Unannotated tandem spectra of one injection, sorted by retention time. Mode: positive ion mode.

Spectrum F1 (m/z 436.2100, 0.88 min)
mz,intensity
105.0685,40
106.0761,11
122.0975,100
123.0949,6
233.0788,3

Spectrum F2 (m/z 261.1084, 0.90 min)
mz,intensity
102.0532,5
103.1180,5
105.0375,9
122.1006,4
130.0929,4
132.0321,3
132.1087,4
143.1269,4
170.0236,4
173.0166,4
175.1084,2
176.1265,4
177.8411,1
179.0657,4
188.0862,4
189.1022,3
197.0861,4
197.1272,6
198.1216,5
214.1490,3
217.0674,4
225.1367,3
226.1692,2
227.1521,4
237.0047,2
241.2364,4
243.1338,17
243.1690,5
245.0450,4
245.0692,4
247.0772,3
261.1050,100

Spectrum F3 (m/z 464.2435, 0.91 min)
mz,intensity
105.0687,69
117.0548,23
122.0656,17
122.0978,100
167.0665,14
224.1319,23
229.0630,16
253.0577,17
254.9932,12
256.0686,20
257.1365,14
261.1081,13
261.2755,5
265.1021,16
265.1312,17
313.9727,14
318.1421,18
332.3739,7
333.1559,21
335.3984,6
337.0881,10
365.1409,14
366.0665,14
398.1796,18
441.0580,13
462.2151,7

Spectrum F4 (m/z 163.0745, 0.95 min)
mz,intensity
105.0335,49
138.0435,14
145.0807,4
163.0727,100

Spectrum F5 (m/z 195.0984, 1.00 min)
mz,intensity
94.0658,21
125.0937,17
130.8758,6
151.0392,24
159.0945,6
195.0947,100

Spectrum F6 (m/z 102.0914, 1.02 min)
mz,intensity
102.0893,100
102.2393,8

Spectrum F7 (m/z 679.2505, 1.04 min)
mz,intensity
243.1021,4
337.1033,54
338.1085,18
364.9795,3
365.1353,100
366.0751,4
366.1334,25
367.1523,5
582.9387,3

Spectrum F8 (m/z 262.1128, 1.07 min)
mz,intensity
95.0900,22
135.0447,14
144.0785,12
169.2069,4
184.1509,21
184.1755,19
185.1469,14
189.1040,15
190.1100,20
192.0799,16
200.1515,17
203.0345,17
209.1690,17
214.9952,10
215.0760,13
216.1365,12
226.1834,27
227.1842,17
233.0868,12
244.1038,14
244.1789,51
245.0141,10
245.0468,12
262.1114,100

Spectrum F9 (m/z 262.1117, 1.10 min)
mz,intensity
105.0369,18
111.0653,19
112.1079,45
115.1220,15
139.0436,49
171.1157,25
172.1403,29
179.0717,46
184.1707,100
185.1754,37
190.1449,76
201.0465,35
203.0087,37
225.0878,19
226.1761,42
239.1358,52
243.0262,22
243.0983,36
244.1790,36
245.0401,17
245.1693,23
246.1096,26
260.1216,23
262.1137,91

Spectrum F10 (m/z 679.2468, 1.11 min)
mz,intensity
244.1427,3
337.0209,6
337.1041,70
338.1081,7
339.1202,4
344.1436,3
365.1341,100
366.1389,25
367.1495,5

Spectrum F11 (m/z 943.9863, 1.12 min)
mz,intensity
247.1632,12
306.1217,12
455.1174,9
456.0015,11
658.8555,8
677.9691,8
719.8962,17
744.0631,12
768.1993,7
775.7253,7
795.0608,10
810.9883,10
817.9064,9
849.1769,8
943.9746,100

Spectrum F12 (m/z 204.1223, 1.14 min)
mz,intensity
132.0622,4
143.0062,11
143.0659,12
146.0359,8
188.0715,100
188.1453,7
189.0764,9
204.1243,13

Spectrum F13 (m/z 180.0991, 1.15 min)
mz,intensity
105.0705,100
130.0874,32
131.9932,21
134.0518,21
134.1016,60
138.9638,22
161.0606,17
162.0707,28

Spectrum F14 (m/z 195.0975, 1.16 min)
mz,intensity
99.0780,56
111.0309,84
133.0684,72
159.0919,61
167.1046,61
170.9708,100

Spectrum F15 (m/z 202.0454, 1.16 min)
mz,intensity
88.0437,60
92.9388,54
102.0612,47
103.0667,62
144.0967,100
156.1017,50
184.0455,45
185.0866,48

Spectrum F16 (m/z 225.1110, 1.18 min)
mz,intensity
90.0603,17
157.0840,18
191.0206,22
197.2283,6
201.1155,22
207.0857,13
225.1113,100

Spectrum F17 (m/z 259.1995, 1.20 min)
mz,intensity
105.0315,8
128.0698,18
129.0767,5
139.0900,4
189.1156,3
201.1889,6
212.9989,4
241.1543,6
241.1966,7
241.9570,3
242.1314,6
242.1506,4
242.1698,7
250.9630,6
259.1996,100

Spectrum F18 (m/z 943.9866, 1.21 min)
mz,intensity
190.0337,15
226.9296,12
249.0559,6
284.8638,8
302.0854,14
309.9605,9
369.0944,7
379.0219,14
520.0417,12
555.0466,11
566.9296,6
598.6618,12
633.1475,7
642.1189,8
659.0807,6
747.4236,8
883.0142,8
919.5238,8
943.9944,100

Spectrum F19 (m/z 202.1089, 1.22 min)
mz,intensity
89.0597,80
99.0422,73
102.0247,53
103.0747,82
111.0620,80
121.1047,91
139.9461,65
141.0881,59
144.1064,78
153.1246,36
165.0886,74
167.0672,100
178.9645,70
183.1029,70
184.1773,85
185.0782,84
186.0852,28
187.0892,59
187.1128,55
188.1235,85
202.1110,69

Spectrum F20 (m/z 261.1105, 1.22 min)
mz,intensity
95.0410,3
105.0248,6
128.0687,3
129.0843,6
158.1126,5
160.9863,4
165.8476,4
170.1572,3
182.0919,5
185.0992,4
188.0797,2
198.1075,1
205.0431,5
207.1172,3
209.1458,6
215.0111,4
217.0688,3
221.0437,3
224.1309,4
225.1423,4
242.1799,5
242.2269,4
243.1286,3
250.0591,3
259.1777,8
261.1108,100

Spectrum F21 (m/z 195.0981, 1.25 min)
mz,intensity
93.0600,12
149.0417,6
179.1113,11
195.0968,100

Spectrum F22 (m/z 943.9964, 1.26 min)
mz,intensity
236.1203,8
269.0842,11
301.0910,6
318.8015,6
338.1082,8
339.9327,8
356.9808,8
365.1400,6
389.0023,10
399.9149,7
427.8361,6
455.4653,3
479.7455,4
479.9028,3
481.1597,6
501.0709,5
565.1584,4
607.1531,4
732.9756,4
756.2815,8
759.1810,8
785.9474,5
901.8606,5
943.9969,100

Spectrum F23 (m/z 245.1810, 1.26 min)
mz,intensity
105.0379,15
126.0184,15
146.0259,17
163.0767,16
165.0846,17
184.9894,13
202.1387,16
203.0349,10
218.0760,14
227.0702,15
228.1141,14
229.1148,13
245.1828,100

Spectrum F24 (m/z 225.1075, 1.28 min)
mz,intensity
119.0514,24
127.0737,16
153.1859,8
158.9975,4
163.1234,16
165.0972,14
173.1308,11
182.0265,22
185.0253,16
208.1008,20
225.1075,100

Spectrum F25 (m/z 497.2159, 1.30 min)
mz,intensity
181.0752,3
183.0934,5
183.1164,3
187.1686,3
235.0448,3
261.1102,18
303.0721,3
325.0905,3
337.0318,3
337.1030,100
338.0293,3
338.0756,4
338.1117,19
339.1018,6
365.1463,4
436.9839,3

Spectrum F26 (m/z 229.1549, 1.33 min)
mz,intensity
116.0754,96
149.0389,28
149.0620,100
150.0047,15
163.0116,17
167.0746,26
169.1011,16
185.1662,25
196.2072,5
210.9750,11
211.0722,19
211.0962,68
212.0637,30
212.1053,18
213.1675,24
219.9273,22
229.1566,76

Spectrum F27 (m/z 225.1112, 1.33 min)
mz,intensity
95.0805,66
149.0629,16
163.1324,56
169.1262,66
173.1026,64
182.0305,100
209.0783,61
222.0656,41

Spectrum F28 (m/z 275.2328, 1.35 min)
mz,intensity
86.0965,24
102.0949,6
111.0881,2
126.1356,5
130.1224,5
170.0468,8
172.1346,5
177.9511,7
190.1386,5
198.1885,12
200.1626,4
208.8919,5
213.0397,5
215.2052,3
224.1147,5
230.1894,7
231.0667,6
231.1089,5
234.0678,3
235.0940,3
240.1841,6
257.2174,7
259.1050,4
275.2318,100

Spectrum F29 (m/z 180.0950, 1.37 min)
mz,intensity
105.0312,89
161.0923,100
163.1414,77

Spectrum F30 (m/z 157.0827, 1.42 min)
mz,intensity
97.0633,16
110.1091,18
111.0852,29
115.0732,15
139.0559,14
139.0784,39
139.1103,18
141.0906,25
157.0862,100

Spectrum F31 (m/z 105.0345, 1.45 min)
mz,intensity
105.0048,13
105.0350,100
105.0688,35

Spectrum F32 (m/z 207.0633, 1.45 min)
mz,intensity
105.0340,18
108.0934,25
130.1284,7
160.9687,10
207.0618,100

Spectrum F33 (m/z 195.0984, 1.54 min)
mz,intensity
95.0867,9
135.0627,3
177.1295,6
179.0551,8
195.0994,100

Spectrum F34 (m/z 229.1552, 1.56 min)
mz,intensity
86.0957,39
103.0709,21
112.1062,7
116.0620,100
123.1202,31
149.0506,90
152.0668,38
169.0734,38
175.1423,28
181.0777,46
187.1291,34
193.1304,11
211.0874,43
211.1103,29
211.1424,24
212.1031,30
212.1989,23
213.1560,46

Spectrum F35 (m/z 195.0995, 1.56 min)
mz,intensity
107.0775,23
114.0574,18
135.1155,15
176.0996,20
189.1654,15
195.0981,100

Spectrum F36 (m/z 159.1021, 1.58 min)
mz,intensity
84.0814,17
97.0676,63
99.0006,12
99.0800,37
125.0019,27
141.0946,100
142.0884,72

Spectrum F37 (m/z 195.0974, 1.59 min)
mz,intensity
160.0468,14
178.0780,19
195.1006,100

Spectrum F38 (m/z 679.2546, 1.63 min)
mz,intensity
181.0738,4
273.2002,3
337.1004,72
338.0796,4
338.1168,7
339.0918,3
343.0268,4
365.1358,100
366.1302,24
366.2956,5
367.1171,5
367.1449,8
368.1766,5
401.9969,4

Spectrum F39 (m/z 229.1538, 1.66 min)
mz,intensity
103.0755,17
107.0469,10
116.0678,50
117.0790,11
149.0056,15
149.0582,26
167.0663,37
169.0837,19
175.0938,12
177.0789,13
211.0691,11
211.1035,17
211.1453,3
211.1689,5
212.1629,17
213.0799,22
229.1509,100

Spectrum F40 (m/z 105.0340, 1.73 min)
mz,intensity
105.0353,100
105.0671,37

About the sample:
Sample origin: Homo sapiens
Instrument: maXis
Run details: extract: 80% methanol; treatment: decomposition of donor body outdoors; method: reverse phase C18, positive ESI, maXis II; material: skin swab; clinical group: deceased
Dataset: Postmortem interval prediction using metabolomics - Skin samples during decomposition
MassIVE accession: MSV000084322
